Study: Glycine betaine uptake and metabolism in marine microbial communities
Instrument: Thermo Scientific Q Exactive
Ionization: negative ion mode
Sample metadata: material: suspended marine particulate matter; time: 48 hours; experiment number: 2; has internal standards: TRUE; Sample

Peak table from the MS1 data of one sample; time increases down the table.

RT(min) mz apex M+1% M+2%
0.08 72.992 5.7e5 - -
0.08 69.008 5.6e5 - -
0.08 115.003 5.3e5 - -
0.08 96.008 5.2e5 - -
0.08 87.008 4.6e5 - -
0.08 100.039 4.4e5 - -
0.08 88.003 4.2e5 - -
0.08 112.985 4.2e5 - -
0.08 114.019 3.8e5 - -
0.08 121.029 3.8e5 - -
0.08 100.003 3.4e5 - -
0.08 115.920 3.3e5 - -
0.08 74.024 3.0e5 - -
0.08 94.980 2.4e5 - -
0.08 173.083 2.3e5 - -
0.08 87.019 2.2e5 - -
0.08 110.024 1.9e5 - -
0.08 129.018 1.6e5 - -
0.08 99.008 1.6e5 - -
0.08 185.083 1.2e5 - -
0.08 112.003 1.2e5 - -
0.08 128.034 1.1e5 - -
0.08 113.023 9.6e4 - -
0.08 60.017 6.6e4 - -
0.08 103.039 5.5e4 - -
0.08 93.018 5.0e4 - -
0.08 141.020 4.9e4 - -
0.08 187.098 4.8e4 - -
0.08 152.035 4.7e4 - -
0.08 101.982 4.6e4 - -
0.08 172.007 4.3e4 - -
0.08 127.003 3.8e4 - -
0.12 138.910 4.6e5 - -
0.12 146.965 3.9e5 - -
0.12 109.941 2.9e5 - -
0.12 139.937 2.8e5 - -
0.12 165.041 1.3e5 - -
0.12 96.987 9.0e4 - -
0.12 112.014 7.0e4 - -
0.14 122.967 4.2e5 - -
0.17 112.998 4.3e5 - -
0.17 116.933 3.7e5 - -
0.18 60.967 5.9e5 - -
0.18 73.028 4.0e5 - -
0.18 61.036 1.9e5 - -
0.18 156.920 1.9e5 - -
0.18 92.049 1.6e5 - -
0.20 210.059 5.3e5 - -
0.20 60.966 4.2e5 - -
0.20 141.000 1.9e5 - -
0.20 256.846 1.9e5 - -
0.20 101.023 1.9e5 - -
0.20 283.637 1.3e5 - -
0.20 129.091 1.1e5 - -
0.23 92.024 5.1e5 - -
0.23 133.051 4.1e5 - -
0.23 186.078 3.0e5 - -
0.23 107.043 3.0e5 - -
0.25 244.875 3.1e5 - -
0.25 72.008 2.9e5 - -
0.25 68.013 2.5e5 - -
0.26 215.074 3.1e5 - -
0.26 115.039 1.6e5 - -
0.26 138.019 1.5e5 - -
0.26 390.832 1.4e5 - -
0.28 85.028 2.7e5 - -
0.30 166.957 1.8e5 - -
0.30 239.140 1.4e5 - -
0.31 90.970 1.5e5 - -
0.33 178.902 3.4e5 - -
0.33 249.970 2.8e5 - -
0.33 228.168 2.4e5 - -
0.33 101.060 2.0e5 - -
0.33 146.024 1.4e5 - -
0.33 440.861 1.3e5 - -
0.34 194.905 5.9e5 - -
0.34 91.021 3.0e5 - -
0.34 87.044 2.7e5 - -
0.34 350.840 1.8e5 - -
0.36 193.050 1.7e5 - -
0.38 150.066 6.3e5 - -
0.38 133.051 6.1e5 - -
0.38 134.035 6.0e5 - -
0.38 186.078 5.9e5 - -
0.38 157.015 5.3e5 - -
0.38 110.035 5.3e5 - -
0.38 105.045 5.3e5 - -
0.38 118.040 5.2e5 - -
0.38 122.035 3.7e5 - -
0.38 175.062 3.3e5 - -
0.38 97.040 2.6e5 - -
0.38 114.019 2.2e5 - -
0.38 96.008 2.0e5 - -
0.38 101.035 1.3e5 - -
0.38 165.019 1.2e5 - -
0.39 61.027 3.5e5 - -
0.39 228.162 2.0e5 - -
0.39 101.023 1.8e5 - -
0.41 88.003 1.4e5 - -
0.41 336.328 1.2e5 - -
0.44 99.925 5.0e5 - -
0.44 80.011 3.8e5 - -
0.44 214.081 2.5e5 - -
0.47 146.965 1.0e5 - -
0.49 256.847 1.3e5 - -
0.50 284.868 2.6e5 - -
0.50 92.050 1.7e5 - -
0.50 162.067 1.3e5 - -
0.52 158.008 3.9e5 - -
0.52 143.915 1.3e5 - -
0.52 90.970 1.3e5 - -
0.55 130.040 4.9e5 - -
0.55 157.051 4.3e5 - -
0.55 173.083 1.2e5 - -
0.57 195.906 1.1e5 - -
0.58 61.036 2.9e5 - -
0.60 60.979 2.8e5 - -
0.60 141.000 1.4e5 - -
0.65 60.967 2.9e5 - -
0.65 228.143 2.2e5 - -
0.65 61.010 2.0e5 - -
0.65 60.979 1.8e5 - -
0.67 193.050 1.6e5 - -
0.67 154.087 1.1e5 - -
0.68 61.027 3.1e5 - -
0.68 84.008 2.5e5 - -
0.68 74.024 1.3e5 - -
0.74 82.040 6.0e5 - -
0.74 92.024 5.5e5 - -
0.74 131.035 3.0e5 - -
0.74 110.035 2.5e5 - -
0.74 228.138 1.8e5 - -
0.76 145.983 9.4e4 - -
0.78 400.869 2.8e5 - -
0.78 61.028 2.2e5 - -
0.78 146.965 1.1e5 - -
0.79 157.012 9.3e4 - -
0.87 60.967 2.7e5 - -
0.89 92.024 6.1e5 - -
0.89 123.055 4.1e5 - -
0.89 111.055 3.9e5 - -
0.89 105.045 3.8e5 - -
0.89 157.051 3.6e5 - -
0.89 68.013 3.4e5 - -
0.89 130.040 3.2e5 - -
0.89 186.078 2.9e5 - -
0.89 138.066 2.7e5 - -
0.89 95.024 2.3e5 - -
0.89 228.131 2.1e5 - -
0.89 110.035 2.0e5 - -
0.89 108.056 1.3e5 - -
0.90 61.002 6.3e5 - -
0.90 61.005 2.3e5 - -
0.92 96.008 1.6e5 - -
0.92 136.891 1.1e5 - -
0.94 60.967 4.4e5 - -
0.95 120.056 4.3e5 - -
0.95 118.040 3.0e5 - -
0.97 60.957 3.6e5 - -
0.97 228.126 2.2e5 - -
0.98 283.637 9.8e4 - -
0.98 281.249 9.2e4 - -
1.00 165.019 1.3e5 - -
1.01 61.036 2.9e5 - -
1.01 228.123 2.4e5 - -
1.01 90.970 1.4e5 - -
1.01 115.039 1.3e5 - -
1.03 159.067 2.1e5 - -
1.03 146.024 1.3e5 - -
1.05 60.978 2.4e5 - -
1.06 294.904 3.6e5 - -
1.06 61.010 1.5e5 - -
1.06 143.915 1.4e5 - -
1.06 72.992 1.4e5 - -
1.06 99.019 1.1e5 - -
1.09 228.118 2.3e5 - -
1.09 92.049 1.7e5 - -
1.11 60.957 2.9e5 - -
1.12 60.967 2.6e5 - -
1.12 117.091 1.1e5 - -
1.14 118.040 4.6e5 - -
1.14 121.051 3.7e5 - -
1.14 107.043 3.3e5 - -
1.14 147.067 2.4e5 - -
1.14 157.051 2.2e5 - -
1.14 141.001 1.7e5 - -
1.14 184.937 9.1e4 - -
1.16 227.202 1.6e5 - -
1.16 164.035 1.1e5 - -
1.17 116.933 3.3e5 - -
1.17 61.027 3.0e5 - -
1.17 115.039 8.7e4 - -
1.17 95.024 7.5e4 - -
1.19 60.973 1.9e5 - -
1.19 239.140 1.0e5 - -
1.23 138.019 1.1e5 - -
1.23 72.992 1.1e5 - -
1.25 64.000 1.4e5 - -
1.25 90.970 1.1e5 - -
1.27 205.160 3.4e5 - -
1.27 334.897 3.1e5 - -
1.27 68.013 3.0e5 - -
1.27 60.967 2.5e5 - -
1.27 114.019 1.6e5 - -
1.27 99.019 1.6e5 - -
1.27 146.965 1.6e5 - -
1.28 61.027 2.9e5 - -
1.28 111.019 1.4e5 - -
1.28 165.019 1.1e5 - -
1.31 115.039 1.5e5 - -
1.36 60.956 3.0e5 - -
1.36 213.074 1.9e5 - -
1.36 109.941 1.3e5 - -
1.36 123.901 1.1e5 - -
1.36 336.328 9.8e4 - -
1.38 228.107 2.0e5 - -
1.41 60.980 5.1e5 - -
1.41 61.004 4.4e5 - -
1.41 61.005 2.1e5 - -
1.41 166.957 1.9e5 - -
1.41 146.024 1.0e5 - -
1.44 163.062 4.9e5 - -
1.44 150.066 3.8e5 - -
1.44 171.067 3.8e5 - -
1.44 123.055 3.7e5 - -
1.44 92.024 3.2e5 - -
1.44 148.051 3.2e5 - -
1.44 138.066 3.1e5 - -
1.44 157.051 3.0e5 - -
1.44 68.013 2.6e5 - -
1.44 146.072 2.1e5 - -
1.44 114.019 1.9e5 - -
1.44 110.035 1.2e5 - -
1.46 103.998 1.4e5 - -
1.47 61.027 3.4e5 - -
1.47 129.091 1.3e5 - -
1.49 143.915 1.4e5 - -
1.53 60.979 2.1e5 - -
1.55 61.004 2.7e5 - -
1.55 61.010 1.7e5 - -
1.55 87.008 1.7e5 - -
1.55 107.043 1.5e5 - -
1.60 146.024 1.1e5 - -
1.61 137.940 6.2e5 - -
1.61 61.017 4.3e5 - -
1.61 60.967 3.0e5 - -
1.63 61.003 2.8e5 - -
1.63 154.087 1.2e5 - -
1.64 102.055 9.1e4 - -
1.66 139.937 1.1e5 - -
1.69 103.998 1.6e5 - -
1.71 82.040 5.4e5 - -
1.71 92.024 3.2e5 - -
1.71 148.051 2.8e5 - -
1.71 133.051 2.3e5 - -
1.71 138.066 1.4e5 - -
1.72 228.098 2.2e5 - -
1.72 317.140 2.1e5 - -
1.74 61.005 1.7e5 - -
1.75 265.148 2.0e5 - -
1.75 311.169 1.3e5 - -
1.77 61.017 4.4e5 - -
1.77 60.967 3.4e5 - -
1.77 184.938 1.1e5 - -
1.77 154.087 1.0e5 - -
1.79 297.153 9.7e4 - -
1.80 138.019 1.3e5 - -
1.80 129.055 7.4e4 - -
1.82 61.027 2.8e5 - -
1.82 60.978 1.7e5 - -
1.82 184.007 1.6e5 - -
1.83 121.051 4.6e5 - -
1.83 130.040 4.2e5 - -
1.83 105.045 4.1e5 - -
1.83 107.043 3.3e5 - -
1.86 141.000 8.5e4 - -
1.88 111.055 3.0e5 - -
1.88 138.066 1.5e5 - -
1.90 228.090 1.9e5 - -
1.90 105.935 1.0e5 - -
1.91 277.145 1.9e5 - -
1.91 72.008 1.7e5 - -
1.93 106.963 9.8e4 - -
1.94 162.982 5.3e5 - -
1.94 118.926 1.4e5 - -
1.96 61.027 3.4e5 - -
1.96 61.004 1.9e5 - -
1.97 293.176 4.4e5 - -
1.99 61.027 3.3e5 - -
2.01 134.035 4.4e5 - -
2.01 199.170 3.6e5 - -
2.01 107.043 3.3e5 - -
2.01 124.051 3.0e5 - -
2.01 99.019 2.9e5 - -
2.01 95.024 2.2e5 - -
2.02 141.001 2.9e5 - -
2.02 143.915 1.6e5 - -
2.04 283.638 1.7e5 - -
2.05 187.133 2.6e5 - -
2.07 130.040 3.7e5 - -
2.07 123.055 3.6e5 - -
2.07 121.051 3.6e5 - -
2.07 148.051 3.2e5 - -
2.07 159.067 2.8e5 - -
2.07 65.997 2.7e5 - -
2.07 185.154 2.5e5 - -
2.08 120.056 5.3e5 - -
2.08 131.035 4.3e5 - -
2.08 171.067 3.7e5 - -
2.08 133.051 3.6e5 - -
2.08 118.040 3.3e5 - -
2.08 157.051 3.3e5 - -
2.08 180.046 3.2e5 - -
2.08 175.062 2.2e5 - -
2.08 189.078 1.5e5 - -
2.08 239.140 1.5e5 - -
2.10 60.967 4.1e5 - -
2.12 253.145 1.7e5 - -
2.12 165.040 1.4e5 - -
2.13 163.062 4.7e5 - -
2.13 150.066 3.0e5 - -
2.13 146.072 2.2e5 - -
2.13 198.078 2.1e5 - -
2.13 97.040 1.5e5 - -
2.13 96.008 1.4e5 - -
2.13 107.024 1.4e5 - -
2.15 173.118 3.8e5 - -
2.15 164.035 1.9e5 - -
2.19 123.901 1.6e5 - -
2.19 146.965 1.5e5 - -
2.21 143.915 8.7e4 - -
2.24 61.998 2.7e5 - -
2.24 60.967 2.2e5 - -
2.26 159.102 2.1e5 - -
2.26 228.081 1.9e5 - -
2.27 92.024 5.0e5 - -
2.27 112.985 3.4e5 - -
2.27 61.010 1.6e5 - -
2.30 207.012 2.6e5 - -
2.30 117.018 1.2e5 - -
2.37 92.050 9.3e4 - -
2.38 91.029 3.9e5 - -
2.38 109.941 1.2e5 - -
2.40 60.973 1.5e5 - -
2.40 215.165 1.1e5 - -
2.41 199.007 1.8e5 - -
2.43 61.027 3.2e5 - -
2.43 61.004 2.5e5 - -
2.44 82.029 3.7e5 - -
2.44 68.013 3.4e5 - -
2.44 61.036 3.4e5 - -
2.44 81.045 3.3e5 - -
2.44 111.055 2.4e5 - -
2.44 145.086 2.2e5 - -
2.44 99.019 1.6e5 - -
2.44 148.070 1.3e5 - -
2.44 214.077 9.0e4 - -
2.46 228.075 2.0e5 - -
2.46 325.186 1.3e5 - -
2.46 134.894 1.2e5 - -
2.47 180.033 1.7e5 - -
2.47 149.076 8.7e4 - -
2.49 281.161 1.4e5 - -
2.49 101.023 9.9e4 - -
2.49 336.328 9.3e4 - -
2.50 146.024 1.2e5 - -
2.52 138.019 1.2e5 - -
2.54 100.039 1.1e5 - -
2.55 201.149 1.4e5 - -
2.55 105.935 1.2e5 - -
2.58 131.035 3.5e5 - -
2.58 186.078 2.4e5 - -
2.58 157.051 2.0e5 - -
2.58 138.066 1.4e5 - -
2.60 193.050 2.7e5 - -
2.60 242.176 2.6e5 - -
2.60 141.001 9.7e4 - -
2.60 115.003 9.3e4 - -
2.64 284.268 2.6e5 - -
2.64 154.087 1.8e5 - -
2.66 171.102 2.6e5 - -
2.66 227.202 1.4e5 - -
2.66 87.008 1.3e5 - -
2.67 187.134 3.2e5 - -
2.67 239.140 1.3e5 - -
2.67 92.049 1.0e5 - -
2.69 157.086 3.9e5 - -
2.69 92.021 3.5e5 - -
2.69 93.000 2.3e5 - -
2.69 143.071 2.1e5 - -
2.70 105.045 4.7e5 - -
2.70 118.040 4.3e5 - -
2.70 171.067 4.2e5 - -
2.70 131.035 3.9e5 - -
2.70 120.056 3.7e5 - -
2.70 130.040 3.5e5 - -
2.70 101.060 3.5e5 - -
2.70 134.035 3.3e5 - -
2.70 148.051 2.8e5 - -
2.70 159.102 2.7e5 - -
